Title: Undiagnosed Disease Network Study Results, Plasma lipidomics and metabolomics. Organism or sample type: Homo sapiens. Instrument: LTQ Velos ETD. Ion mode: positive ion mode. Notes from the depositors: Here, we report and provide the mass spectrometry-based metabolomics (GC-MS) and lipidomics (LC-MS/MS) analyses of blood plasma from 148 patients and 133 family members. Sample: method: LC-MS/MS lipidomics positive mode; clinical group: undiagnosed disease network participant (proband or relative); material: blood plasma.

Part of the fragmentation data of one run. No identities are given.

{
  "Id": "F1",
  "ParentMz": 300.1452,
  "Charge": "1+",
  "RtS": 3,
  "ions": {"158.0297": 10, "165.0041": 6, "166.1318": 7, "168.0781": 42, "176.8997": 6, "181.0912": 14, "200.1479": 13, "210.1082": 21, "241.1956": 13, "244.8419": 18, "250.8164": 12, "254.2908": 12, "256.2858": 32, "257.1140": 8, "258.1884": 8, "267.8562": 7, "282.2053": 98, "283.2512": 100}
}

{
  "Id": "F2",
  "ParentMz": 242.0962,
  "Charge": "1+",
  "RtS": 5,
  "ions": {"81.0348": 7, "109.1417": 22, "138.0877": 9, "153.1124": 15, "154.9748": 12, "166.0759": 16, "168.1676": 17, "179.1076": 10, "181.2119": 8, "182.0365": 42, "184.0855": 30, "196.1698": 9, "200.0937": 19, "207.1317": 24, "214.0305": 13, "223.2380": 27, "224.0920": 100, "225.1741": 41}
}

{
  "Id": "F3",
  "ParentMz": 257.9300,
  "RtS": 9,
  "ions": {"97.9059": 7, "103.1068": 46, "123.1131": 29, "137.9596": 21, "145.9400": 11, "154.1127": 26, "156.1107": 8, "160.0942": 7, "164.8414": 22, "168.0092": 9, "171.1250": 27, "173.0186": 28, "198.2136": 73, "205.2508": 31, "221.1920": 21, "229.1993": 61, "241.2387": 100, "243.0033": 11}
}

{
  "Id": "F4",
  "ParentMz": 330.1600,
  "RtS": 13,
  "ions": {"88.1249": 15, "165.1857": 30, "182.0988": 17, "186.0095": 15, "207.1209": 100, "227.1075": 16, "245.0589": 67, "248.2638": 13, "253.9859": 15, "256.1797": 20, "270.2233": 21, "271.0220": 23, "272.2302": 58, "284.2137": 28, "287.1822": 14, "311.2161": 21, "312.2509": 97, "313.3052": 44}
}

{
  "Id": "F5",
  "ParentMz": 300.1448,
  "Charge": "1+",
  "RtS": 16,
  "ions": {"111.0771": 6, "114.0120": 9, "139.9629": 8, "153.1955": 7, "177.2031": 8, "181.0965": 8, "197.1689": 7, "218.0739": 5, "229.2411": 5, "240.1315": 9, "241.0739": 7, "242.1885": 12, "254.1433": 7, "255.9282": 6, "258.2643": 6, "265.1012": 15, "282.2802": 100, "283.1778": 60}
}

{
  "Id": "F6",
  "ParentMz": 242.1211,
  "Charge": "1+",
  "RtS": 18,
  "ions": {"86.1103": 4, "111.0634": 8, "116.9517": 10, "123.0517": 30, "128.1161": 4, "145.1062": 6, "155.0652": 9, "164.0884": 16, "165.0882": 11, "171.1516": 7, "181.2219": 6, "182.1412": 34, "185.2325": 18, "193.9103": 8, "196.1703": 22, "207.2336": 11, "224.2090": 93, "225.1796": 100}
}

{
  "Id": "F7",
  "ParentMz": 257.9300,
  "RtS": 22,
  "ions": {"100.1139": 6, "109.0697": 5, "114.1021": 7, "144.8620": 9, "149.1002": 7, "152.8354": 11, "160.0952": 6, "177.9463": 7, "198.1171": 17, "213.8773": 7, "215.1605": 17, "216.9480": 7, "223.2510": 16, "226.1666": 7, "229.2501": 23, "239.2019": 21, "240.1591": 100, "241.0854": 45}
}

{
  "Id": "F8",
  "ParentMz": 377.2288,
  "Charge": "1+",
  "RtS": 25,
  "ions": {"99.9268": 9, "128.9536": 17, "227.9801": 10, "240.1235": 11, "254.1645": 10, "256.8908": 29, "260.8629": 47, "278.8506": 89, "292.8758": 16, "296.8632": 100, "316.8207": 22, "336.1932": 12, "340.8259": 30}
}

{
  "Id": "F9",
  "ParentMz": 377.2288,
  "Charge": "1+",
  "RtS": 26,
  "ions": {"187.1750": 7, "197.1482": 7, "256.9052": 7, "278.9511": 24, "279.7965": 9, "281.2424": 6, "292.1879": 7, "292.8316": 8, "295.0484": 6, "297.0967": 7, "316.9050": 50, "317.8297": 6, "319.0505": 8, "341.2151": 14, "349.8875": 7, "355.7394": 11, "358.8664": 100, "360.0566": 24}
}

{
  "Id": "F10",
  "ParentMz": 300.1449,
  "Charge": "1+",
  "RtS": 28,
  "ions": {"126.9674": 8, "153.1745": 3, "157.1492": 4, "168.0284": 4, "186.1432": 5, "210.0126": 4, "215.7518": 4, "225.0061": 3, "226.2218": 9, "239.9678": 10, "240.9336": 5, "244.1142": 5, "259.1358": 6, "265.0085": 11, "272.2900": 5, "276.8577": 4, "282.0888": 60, "283.2312": 100}
}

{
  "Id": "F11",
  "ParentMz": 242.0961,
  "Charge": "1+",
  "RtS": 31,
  "ions": {"106.0648": 2, "186.0583": 1, "201.0690": 1, "214.0893": 1, "242.0960": 100}
}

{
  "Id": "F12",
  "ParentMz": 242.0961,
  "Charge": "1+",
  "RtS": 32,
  "ions": {"69.0050": 4, "139.1387": 4, "142.1207": 5, "156.0555": 19, "157.0903": 5, "166.1961": 11, "168.0889": 18, "170.0104": 8, "182.1944": 12, "183.1283": 8, "188.8570": 5, "195.2175": 8, "196.1634": 4, "200.9513": 6, "207.1692": 4, "209.2170": 3, "224.1521": 100, "225.2115": 26}
}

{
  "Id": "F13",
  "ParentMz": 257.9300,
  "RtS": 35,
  "ions": {"141.0303": 4, "156.8323": 4, "200.0313": 7, "214.1653": 7, "216.8606": 7, "223.2488": 5, "229.1938": 12, "239.1645": 20, "240.2250": 100, "241.2096": 25}
}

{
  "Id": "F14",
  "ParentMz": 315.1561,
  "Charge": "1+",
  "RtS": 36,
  "ions": {"160.9734": 10, "187.0592": 33, "212.1528": 16, "218.9434": 8, "230.0416": 9, "240.2418": 9, "241.0081": 26, "242.1109": 17, "252.0907": 8, "254.7708": 19, "256.0919": 20, "257.1339": 34, "259.1433": 7, "270.2867": 7, "272.9672": 40, "286.0557": 22, "297.2163": 100, "299.8730": 9}
}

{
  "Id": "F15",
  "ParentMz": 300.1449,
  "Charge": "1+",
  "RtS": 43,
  "ions": {"97.0235": 13, "154.1005": 10, "180.0767": 13, "186.9531": 18, "212.2245": 22, "213.2464": 23, "217.0921": 12, "228.0928": 17, "240.2443": 15, "241.1465": 10, "242.8170": 21, "258.1135": 15, "259.0144": 23, "268.1830": 22, "272.3340": 40, "282.1703": 68, "283.2386": 100, "287.9299": 17}
}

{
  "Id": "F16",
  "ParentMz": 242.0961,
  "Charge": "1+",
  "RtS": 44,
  "ions": {"106.0650": 2, "171.1123": 1, "196.0788": 1, "201.0692": 1, "242.0961": 100}
}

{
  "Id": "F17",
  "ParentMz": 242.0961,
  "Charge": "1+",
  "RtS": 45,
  "ions": {"99.0427": 7, "109.9143": 8, "110.9930": 7, "125.1152": 10, "141.9977": 8, "144.0751": 12, "154.1000": 10, "157.9612": 12, "182.1449": 30, "183.1522": 18, "188.0928": 21, "196.1655": 22, "210.1283": 9, "214.0860": 11, "218.0605": 10, "223.2148": 18, "224.0749": 100, "225.1752": 42}
}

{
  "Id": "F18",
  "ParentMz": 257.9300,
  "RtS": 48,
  "ions": {"128.1400": 24, "140.0812": 5, "156.0342": 6, "170.0803": 19, "185.0889": 3, "200.8508": 6, "216.1397": 8, "217.2166": 5, "222.2080": 6, "229.2130": 15, "230.2499": 9, "239.1499": 12, "240.2592": 100, "241.0602": 39}
}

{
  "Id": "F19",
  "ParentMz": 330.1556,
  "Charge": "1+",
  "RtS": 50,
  "ions": {"126.0222": 10, "138.1175": 10, "147.1266": 7, "186.0526": 10, "187.1010": 10, "198.0550": 12, "207.0133": 100, "213.0183": 9, "243.0130": 7, "244.9565": 19, "267.2989": 8, "270.2550": 15, "272.2243": 15, "285.9731": 10, "294.7469": 14, "302.1599": 11, "312.1746": 61, "313.2914": 32}
}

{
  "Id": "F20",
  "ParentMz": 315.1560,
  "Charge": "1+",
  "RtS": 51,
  "ions": {"133.1069": 7, "169.1425": 9, "170.9706": 13, "187.1080": 44, "216.0003": 7, "217.1162": 11, "237.1294": 11, "255.9369": 31, "256.9427": 31, "269.1721": 35, "270.3232": 10, "272.1295": 10, "273.2474": 11, "279.2141": 9, "287.9181": 8, "297.0965": 100, "298.2169": 27, "300.3022": 8}
}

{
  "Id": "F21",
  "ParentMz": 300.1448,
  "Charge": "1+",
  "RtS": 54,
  "ions": {"97.9991": 5, "106.0490": 9, "138.1678": 4, "139.8876": 6, "154.1527": 7, "198.0763": 7, "200.2403": 5, "212.1207": 4, "213.1815": 8, "214.9070": 4, "219.1129": 6, "240.0167": 17, "241.0229": 14, "254.1287": 22, "258.2182": 4, "269.1876": 6, "282.2021": 35, "283.1872": 100}
}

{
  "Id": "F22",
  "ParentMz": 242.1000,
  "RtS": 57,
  "ions": {"106.0646": 1, "201.0696": 1, "242.0963": 100}
}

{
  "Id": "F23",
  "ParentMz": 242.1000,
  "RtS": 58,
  "ions": {"80.9298": 4, "83.0479": 4, "133.1047": 17, "140.1856": 9, "155.0498": 13, "163.1438": 7, "167.1297": 5, "173.1233": 4, "182.2130": 8, "183.2293": 7, "183.9653": 4, "186.1257": 4, "200.2030": 30, "200.9379": 4, "208.0639": 7, "210.1061": 10, "224.1183": 100}
}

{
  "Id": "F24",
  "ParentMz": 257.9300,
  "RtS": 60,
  "ions": {"74.0627": 8, "84.0953": 9, "129.0918": 10, "156.1691": 15, "159.1050": 12, "170.0150": 35, "184.8837": 15, "188.0905": 14, "197.1507": 23, "198.1231": 25, "199.0760": 12, "200.8846": 46, "214.1014": 23, "216.2370": 20, "230.0998": 11, "239.1309": 19, "240.1468": 100, "241.1863": 82}
}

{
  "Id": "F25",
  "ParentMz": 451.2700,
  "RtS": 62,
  "ions": {"123.0232": 14, "164.9069": 9, "262.9175": 23, "315.3034": 10, "355.1927": 7, "361.1360": 17, "366.0458": 34, "371.1827": 10, "379.1190": 10, "387.9838": 8, "390.9860": 41, "392.0611": 12, "393.0162": 9, "407.1027": 19, "410.1627": 16, "412.7596": 8, "433.1071": 100, "433.9925": 36}
}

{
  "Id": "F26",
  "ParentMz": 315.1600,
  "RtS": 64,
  "ions": {"109.0852": 9, "155.0858": 24, "187.1353": 40, "194.9415": 9, "199.0359": 14, "209.2148": 16, "212.1849": 24, "225.8938": 16, "241.0635": 10, "242.2789": 14, "255.0631": 55, "257.8268": 15, "269.7892": 26, "273.0971": 10, "275.9746": 12, "287.2618": 17, "297.1568": 100, "298.2651": 18}
}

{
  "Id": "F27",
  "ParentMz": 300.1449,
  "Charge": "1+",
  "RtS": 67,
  "ions": {"140.0951": 4, "149.0097": 3, "180.9256": 4, "198.1552": 6, "227.1780": 6, "239.0950": 8, "241.1896": 8, "242.2728": 6, "247.1562": 4, "257.0439": 11, "259.1183": 19, "264.3303": 10, "268.0492": 5, "282.1908": 96, "283.2177": 100}
}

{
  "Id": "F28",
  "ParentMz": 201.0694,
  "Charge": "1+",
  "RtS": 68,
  "ions": {"88.0914": 54, "141.0024": 37, "142.0088": 10, "154.0290": 5, "158.1152": 11, "159.8881": 76, "173.0991": 5, "182.9243": 100, "183.9832": 22}
}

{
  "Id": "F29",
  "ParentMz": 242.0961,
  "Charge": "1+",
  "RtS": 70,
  "ions": {"106.0647": 1, "171.1126": 1, "201.0692": 2, "214.0898": 1, "242.0961": 100}
}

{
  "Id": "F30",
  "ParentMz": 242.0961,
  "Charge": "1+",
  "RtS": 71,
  "ions": {"83.1156": 10, "111.1131": 12, "153.0715": 10, "155.1894": 19, "169.0784": 25, "171.1351": 16, "172.1761": 20, "175.1405": 8, "179.0732": 10, "182.0190": 51, "196.1528": 8, "205.2599": 14, "205.8685": 15, "209.2070": 9, "214.2575": 48, "223.2582": 13, "224.1360": 100, "225.2571": 85}
}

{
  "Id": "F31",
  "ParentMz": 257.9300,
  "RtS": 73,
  "ions": {"81.0926": 3, "128.0695": 5, "144.0925": 4, "170.0874": 18, "186.1901": 6, "196.9374": 4, "199.1180": 8, "215.1418": 12, "217.0532": 17, "223.2509": 8, "226.0782": 5, "239.1316": 23, "240.1897": 100, "241.1901": 40}
}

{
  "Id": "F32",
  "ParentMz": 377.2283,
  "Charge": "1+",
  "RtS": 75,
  "ions": {"144.0631": 13, "159.1440": 7, "177.2215": 8, "240.9193": 10, "256.8921": 36, "260.8630": 53, "261.0458": 10, "274.8915": 16, "278.8512": 80, "278.8785": 22, "292.8719": 10, "296.8636": 100, "316.8178": 26, "316.9008": 11, "334.8298": 14, "340.8292": 22, "341.2886": 7, "358.8419": 10}
}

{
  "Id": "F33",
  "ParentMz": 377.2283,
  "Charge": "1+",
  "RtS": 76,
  "ions": {"187.0008": 6, "211.1385": 8, "233.1090": 4, "264.3126": 4, "279.0468": 10, "288.1906": 3, "290.2238": 6, "295.0787": 6, "316.8575": 43, "331.2715": 5, "333.1092": 7, "335.1170": 12, "341.2792": 10, "342.3252": 4, "350.1408": 6, "355.9357": 6, "358.9968": 100, "360.2494": 8}
}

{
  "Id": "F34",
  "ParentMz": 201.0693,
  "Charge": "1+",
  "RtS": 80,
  "ions": {"109.0787": 24, "110.9781": 6, "113.9800": 8, "126.9936": 15, "141.0090": 5, "142.0597": 28, "145.0926": 6, "159.8553": 45, "183.1397": 100}
}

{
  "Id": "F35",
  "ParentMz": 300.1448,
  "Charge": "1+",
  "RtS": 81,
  "ions": {"94.0114": 10, "105.9899": 5, "144.0980": 8, "151.9025": 7, "193.1703": 7, "213.0668": 15, "222.1828": 9, "226.0913": 14, "230.1861": 11, "241.0308": 13, "254.2134": 8, "254.9104": 6, "257.9887": 13, "259.1918": 12, "264.1743": 16, "270.8450": 9, "282.2334": 100, "283.1750": 87}
}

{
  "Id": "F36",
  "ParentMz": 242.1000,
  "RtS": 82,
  "ions": {"106.0647": 1, "201.0685": 1, "242.0961": 100}
}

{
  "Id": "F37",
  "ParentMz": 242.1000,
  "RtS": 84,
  "ions": {"84.1191": 6, "111.0492": 19, "115.1567": 7, "154.0503": 7, "182.1749": 42, "184.1033": 6, "196.0777": 5, "197.1738": 6, "198.0257": 9, "200.0423": 27, "206.2587": 8, "207.1596": 15, "208.1790": 5, "211.1273": 9, "213.0530": 6, "214.1967": 28, "224.1778": 100, "225.0804": 20}
}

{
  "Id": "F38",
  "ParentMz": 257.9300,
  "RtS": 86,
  "ions": {"140.9460": 5, "154.1833": 4, "160.9269": 6, "170.1906": 7, "205.1645": 4, "209.0506": 7, "212.0388": 8, "215.1824": 4, "222.1260": 11, "223.2199": 10, "240.1099": 100, "241.1720": 43}
}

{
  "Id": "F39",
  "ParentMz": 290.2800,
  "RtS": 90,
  "ions": {"128.9945": 5, "167.0608": 5, "169.1552": 24, "185.0921": 5, "189.0492": 6, "192.0549": 4, "227.0320": 17, "230.0807": 5, "231.1694": 7, "237.1426": 5, "247.0350": 8, "248.0519": 8, "249.0830": 14, "255.0905": 8, "272.0505": 19, "273.1376": 100, "273.7482": 3, "290.2781": 4}
}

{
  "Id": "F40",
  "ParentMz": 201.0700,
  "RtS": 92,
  "ions": {"100.1046": 17, "102.0716": 24, "160.0052": 100, "167.1644": 92, "183.2101": 98}
}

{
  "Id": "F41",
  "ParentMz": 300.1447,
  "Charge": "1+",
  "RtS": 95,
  "ions": {"121.0115": 9, "157.0021": 5, "166.1763": 4, "168.0092": 6, "170.0529": 11, "180.9688": 5, "186.0126": 4, "206.2025": 5, "214.1376": 9, "239.0906": 7, "239.9884": 23, "241.0963": 19, "242.2025": 5, "254.2540": 13, "265.0405": 5, "270.0166": 5, "282.0828": 51, "283.1126": 100}
}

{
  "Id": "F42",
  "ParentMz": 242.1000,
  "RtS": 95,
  "ions": {"106.0647": 1, "201.0699": 1, "242.0962": 100}
}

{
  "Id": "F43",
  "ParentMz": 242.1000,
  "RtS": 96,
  "ions": {"111.0466": 18, "112.1043": 18, "125.0339": 10, "156.0071": 12, "167.1165": 9, "181.1315": 29, "182.1791": 34, "194.2409": 20, "204.9975": 10, "206.1676": 33, "207.1703": 15, "210.1101": 13, "212.1719": 22, "213.0291": 13, "214.1830": 45, "223.1318": 16, "224.1695": 100, "225.1423": 34}
}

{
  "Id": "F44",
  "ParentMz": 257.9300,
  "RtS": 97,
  "ions": {"98.9752": 41, "156.1746": 26, "186.0571": 28, "214.8698": 16, "214.9537": 24, "238.8809": 16, "257.9327": 100}
}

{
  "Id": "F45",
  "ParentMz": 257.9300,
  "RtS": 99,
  "ions": {"128.1101": 9, "142.1376": 17, "145.0280": 5, "156.1087": 4, "166.1252": 5, "169.9670": 12, "171.1758": 4, "183.1329": 4, "184.1713": 4, "194.2318": 7, "197.0094": 7, "213.9345": 11, "215.1039": 23, "217.0198": 7, "222.8859": 9, "239.1119": 31, "240.1068": 100, "241.1142": 52}
}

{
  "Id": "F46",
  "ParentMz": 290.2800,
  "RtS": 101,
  "ions": {"128.9032": 8, "155.0922": 4, "158.0901": 9, "167.0022": 8, "168.9631": 17, "179.9504": 4, "204.9044": 4, "216.2196": 5, "227.0298": 50, "230.1082": 7, "232.2482": 9, "237.2146": 9, "248.3091": 14, "249.0604": 5, "255.1763": 4, "262.1269": 9, "271.9895": 13, "273.1299": 100}
}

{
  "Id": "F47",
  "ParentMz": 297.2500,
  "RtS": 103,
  "ions": {"85.1172": 3, "112.9735": 6, "121.0189": 4, "123.0576": 7, "156.1010": 6, "221.0132": 6, "233.2801": 4, "237.0435": 16, "239.1228": 8, "251.1821": 12, "254.0940": 6, "255.1081": 4, "261.0999": 17, "265.1801": 10, "269.2027": 4, "270.2259": 4, "279.1107": 100, "280.1458": 6}
}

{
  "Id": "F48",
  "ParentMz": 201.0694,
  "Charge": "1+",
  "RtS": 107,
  "ions": {"71.0904": 12, "79.0133": 45, "109.0222": 5, "118.9921": 4, "145.0074": 19, "158.1362": 5, "169.0724": 19, "174.1369": 6, "183.1826": 100, "184.1289": 5}
}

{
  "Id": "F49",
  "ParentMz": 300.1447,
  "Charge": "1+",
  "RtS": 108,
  "ions": {"111.0776": 15, "116.9788": 13, "142.0252": 5, "158.1925": 9, "169.0164": 6, "171.0970": 11, "180.7852": 9, "212.9735": 5, "240.0660": 12, "242.1465": 8, "254.1867": 19, "256.0867": 12, "257.2195": 6, "257.9893": 21, "268.1980": 8, "276.9524": 9, "283.2355": 100, "300.1417": 6}
}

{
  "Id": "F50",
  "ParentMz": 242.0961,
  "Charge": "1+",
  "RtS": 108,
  "ions": {"106.0650": 1, "171.1133": 1, "201.0693": 1, "214.0906": 1, "242.0962": 100}
}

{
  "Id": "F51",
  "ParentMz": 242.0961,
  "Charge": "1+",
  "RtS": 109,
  "ions": {"100.1284": 8, "111.0280": 19, "118.9686": 4, "152.9282": 7, "154.0776": 12, "156.9316": 4, "158.1906": 9, "177.8911": 11, "181.1220": 10, "182.0479": 20, "183.2019": 28, "184.1999": 13, "197.1727": 11, "199.7900": 9, "212.0164": 5, "214.1828": 30, "224.2502": 100, "225.2019": 17}
}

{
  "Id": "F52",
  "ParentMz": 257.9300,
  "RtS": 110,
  "ions": {"98.9753": 53, "142.1592": 24, "156.1751": 27, "172.9434": 17, "186.0575": 27, "214.9536": 24, "257.9330": 100}
}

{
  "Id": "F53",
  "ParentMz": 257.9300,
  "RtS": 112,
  "ions": {"116.0906": 16, "137.1282": 5, "140.8334": 10, "158.1025": 6, "166.9263": 6, "170.0026": 8, "197.0033": 9, "198.1446": 19, "200.0501": 6, "212.1752": 5, "215.1635": 15, "223.2607": 6, "224.9306": 5, "226.2566": 11, "230.1679": 8, "231.0431": 10, "240.1476": 100, "241.0861": 46}
}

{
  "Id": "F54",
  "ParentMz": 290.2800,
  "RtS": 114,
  "ions": {"128.8486": 6, "131.0244": 5, "135.9474": 5, "169.0667": 19, "189.2220": 10, "213.0547": 10, "227.1389": 28, "229.1248": 4, "230.0885": 9, "231.1211": 12, "232.1467": 10, "237.1270": 8, "244.2148": 9, "245.8821": 6, "248.0515": 13, "254.9888": 12, "272.2740": 20, "273.0720": 100}
}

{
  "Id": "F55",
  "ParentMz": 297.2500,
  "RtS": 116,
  "ions": {"85.0930": 4, "97.0172": 3, "116.0581": 5, "135.9647": 4, "156.1886": 12, "164.9358": 6, "180.9226": 4, "209.0828": 4, "223.2349": 5, "233.1198": 7, "237.0948": 16, "238.1643": 7, "251.1158": 14, "261.2532": 6, "265.1173": 8, "279.1410": 100, "280.2696": 12, "284.3474": 5}
}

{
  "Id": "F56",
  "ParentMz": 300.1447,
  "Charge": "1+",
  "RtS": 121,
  "ions": {"99.1075": 4, "122.0873": 4, "170.1091": 6, "171.1078": 9, "213.1769": 7, "214.1700": 7, "215.1792": 7, "235.1907": 3, "238.0658": 8, "241.1120": 20, "242.2302": 11, "255.2121": 7, "257.1451": 11, "259.0351": 3, "265.2607": 8, "282.1460": 82, "283.1904": 100}
}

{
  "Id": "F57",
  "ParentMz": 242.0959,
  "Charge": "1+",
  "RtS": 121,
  "ions": {"106.0647": 2, "171.1129": 1, "186.0593": 1, "196.0802": 1, "201.0693": 1, "224.0873": 1, "242.0963": 100}
}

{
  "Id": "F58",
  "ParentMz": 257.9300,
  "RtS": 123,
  "ions": {"98.9752": 75, "142.1596": 29, "156.1750": 51, "186.0576": 37, "214.9537": 45, "240.1988": 22, "257.9327": 100}
}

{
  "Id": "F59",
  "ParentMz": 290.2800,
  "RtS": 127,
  "ions": {"115.0574": 4, "157.0878": 4, "159.0856": 6, "168.9752": 13, "187.1948": 4, "202.0724": 5, "225.9949": 8, "227.0219": 38, "227.8509": 4, "231.0620": 6, "232.2121": 10, "245.2666": 8, "248.1547": 7, "254.2118": 5, "267.0792": 5, "272.2529": 35, "273.1090": 100, "274.0747": 4}
}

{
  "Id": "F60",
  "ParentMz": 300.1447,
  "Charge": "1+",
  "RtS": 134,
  "ions": {"126.0110": 5, "168.0601": 11, "186.0755": 7, "212.2630": 5, "240.1274": 22, "241.0646": 6, "241.9253": 14, "243.2365": 6, "254.3015": 7, "256.0782": 4, "257.8195": 4, "259.0626": 11, "265.2661": 7, "267.0797": 3, "268.1056": 13, "269.8048": 17, "282.2708": 80, "283.1675": 100}
}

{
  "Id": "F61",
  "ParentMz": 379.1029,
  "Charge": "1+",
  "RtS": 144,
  "ions": {"149.0016": 5, "229.9838": 16, "230.9726": 5, "314.0231": 3, "320.9769": 100, "333.1300": 4, "335.2140": 5, "343.1406": 4, "347.0536": 5, "360.1720": 12, "361.1824": 28, "362.0913": 4, "370.7449": 69}
}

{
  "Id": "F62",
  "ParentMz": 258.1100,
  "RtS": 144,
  "ions": {"104.1070": 92, "124.9999": 3, "184.0737": 6, "258.1121": 100}
}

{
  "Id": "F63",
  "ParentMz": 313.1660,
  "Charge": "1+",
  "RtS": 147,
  "ions": {"120.0902": 15, "155.0081": 17, "163.1623": 14, "183.2341": 15, "184.9455": 16, "193.2292": 18, "195.1231": 15, "226.2561": 16, "239.2296": 21, "253.1512": 22, "255.1024": 23, "267.3025": 25, "269.1756": 15, "271.2187": 29, "281.1790": 24, "294.3163": 25, "295.2778": 100, "305.0607": 16}
}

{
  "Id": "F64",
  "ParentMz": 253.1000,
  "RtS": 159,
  "ions": {"180.0811": 30, "182.0967": 5, "208.0763": 6, "210.0917": 83, "236.0710": 100, "253.0976": 38}
}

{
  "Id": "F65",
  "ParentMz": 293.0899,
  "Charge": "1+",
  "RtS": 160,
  "ions": {"101.0036": 7, "128.9110": 100, "135.0853": 6, "149.9546": 5, "193.1149": 17, "194.0771": 6, "208.9886": 15, "221.1215": 21, "233.0580": 10, "235.1306": 23, "236.9382": 9, "239.1804": 10, "247.1657": 8, "249.1142": 14, "251.1500": 10, "261.1082": 15, "275.0702": 94, "276.1414": 30}
}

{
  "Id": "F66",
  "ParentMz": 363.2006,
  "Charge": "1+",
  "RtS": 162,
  "ions": {"193.1623": 100, "215.1378": 14, "266.9114": 6, "278.2833": 6, "281.0606": 18, "299.2982": 9, "303.3329": 10, "305.1364": 10, "309.1953": 16, "313.2935": 7, "327.3192": 24, "328.1537": 8, "331.2350": 17, "335.3039": 10, "344.2662": 9, "345.2831": 60, "346.2466": 25, "347.2816": 14}
}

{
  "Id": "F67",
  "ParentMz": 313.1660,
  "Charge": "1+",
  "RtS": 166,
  "ions": {"125.0123": 7, "142.9627": 7, "181.1800": 18, "183.1064": 6, "193.2115": 100, "195.2106": 22, "227.0443": 18, "230.9760": 44, "245.1525": 6, "253.0939": 9, "255.1643": 21, "257.2986": 21, "263.0615": 4, "265.1471": 7, "267.1599": 10, "269.1337": 26, "271.0354": 5, "281.2787": 10}
}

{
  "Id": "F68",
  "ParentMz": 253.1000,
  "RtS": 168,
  "ions": {"180.0810": 28, "182.0967": 4, "208.0761": 6, "210.0917": 79, "236.0709": 100, "253.0975": 36}
}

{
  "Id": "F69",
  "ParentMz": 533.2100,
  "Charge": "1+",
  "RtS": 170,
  "ions": {"128.9537": 27, "256.0717": 5, "274.9109": 8, "277.0952": 64, "278.0982": 100, "279.1013": 60, "286.9426": 5}
}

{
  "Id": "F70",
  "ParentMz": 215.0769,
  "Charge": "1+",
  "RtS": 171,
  "ions": {"132.0445": 1, "215.0768": 100}
}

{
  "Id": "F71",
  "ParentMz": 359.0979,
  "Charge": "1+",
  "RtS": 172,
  "ions": {"95.0861": 8, "116.0531": 13, "123.0411": 13, "128.9541": 18, "137.0584": 8, "177.0888": 6, "191.0690": 9, "192.0711": 7, "212.2451": 6, "256.0714": 20, "277.0952": 100, "323.1983": 25, "341.2099": 68}
}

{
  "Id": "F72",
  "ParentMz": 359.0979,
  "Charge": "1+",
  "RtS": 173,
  "ions": {"213.0803": 3, "227.1021": 4, "271.1685": 5, "274.9188": 4, "277.1516": 64, "295.1694": 4, "299.1042": 7, "316.0426": 8, "323.2948": 17, "327.2311": 3, "340.3449": 5, "341.2458": 100}
}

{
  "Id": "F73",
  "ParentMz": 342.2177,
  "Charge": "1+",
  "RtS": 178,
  "ions": {"140.8883": 9, "142.0555": 11, "155.0762": 12, "178.0555": 10, "180.1269": 10, "186.9069": 10, "212.0216": 11, "237.1046": 18, "241.9818": 9, "262.8881": 69, "271.0022": 10, "324.2074": 27, "342.2165": 100}
}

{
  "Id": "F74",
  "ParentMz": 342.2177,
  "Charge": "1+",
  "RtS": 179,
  "ions": {"88.1040": 28, "156.0250": 6, "180.0920": 7, "200.1599": 8, "212.1554": 7, "252.0983": 8, "254.1685": 23, "255.1220": 100, "256.2283": 8, "266.1653": 5, "272.0220": 5, "274.2197": 6, "283.2061": 11, "297.1427": 14, "306.3384": 6, "307.1431": 15, "324.2325": 91, "325.2933": 59}
}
